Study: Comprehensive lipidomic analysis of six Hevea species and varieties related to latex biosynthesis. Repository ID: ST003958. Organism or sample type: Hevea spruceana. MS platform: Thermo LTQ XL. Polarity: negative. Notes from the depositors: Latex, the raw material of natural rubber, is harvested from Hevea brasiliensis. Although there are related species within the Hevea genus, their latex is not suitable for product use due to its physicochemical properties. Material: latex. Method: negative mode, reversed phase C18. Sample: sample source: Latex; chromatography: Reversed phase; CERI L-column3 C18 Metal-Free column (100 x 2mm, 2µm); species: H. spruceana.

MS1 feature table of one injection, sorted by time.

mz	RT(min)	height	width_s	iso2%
517.1	17.44	2.9e3	64	-
987.6	17.56	2.8e4	19	18
835.5	17.56	1.7e4	15	-
249.1	17.56	1.7e4	217	-
671.5	17.63	8.9e3	28	-
786.6	17.76	6.1e4	20	13
697.5	17.76	5.3e4	29	-
776.5	17.76	3.2e4	20	27
740.6	17.76	3.0e4	20	-
803.6	17.76	2.9e4	20	-
854.6	17.76	1.1e4	20	-
765.5	17.83	7.5e3	25	-
782.5	17.83	5.0e3	25	-
861.5	17.97	5.8e4	16	17
1190.6	17.97	1.9e3	28	-
485.3	18.04	4.5e3	105	-
795.5	18.11	3.4e3	25	-
1146.0	18.17	3.2e3	82	-
702.5	18.29	1.1e4	12	-
715.2	18.36	2.7e3	123	-
963.6	18.37	4.4e3	16	-
880.4	18.37	2.1e3	37	-
411.4	18.40	4.1e3	5	-
1122.3	18.40	3.0e3	120	-
795.6	18.45	1.9e4	13	-
1173.7	18.45	1.3e4	12	-
673.5	18.58	6.5e3	25	-
543.1	18.58	6.3e3	174	-
638.1	18.58	2.0e3	29	-
486.3	18.58	1.6e3	29	-
1175.8	18.72	1.0e5	17	-
1221.8	18.72	7.4e4	17	-
989.6	18.72	5.0e4	17	21
1238.8	18.72	3.2e4	17	-
1211.8	18.72	3.1e4	17	-
1006.6	18.72	1.1e4	25	-
979.6	18.72	9.3e3	21	-
1057.6	18.72	7.4e3	25	-
250.2	18.72	2.6e3	91	-
863.6	18.86	1.4e4	16	-
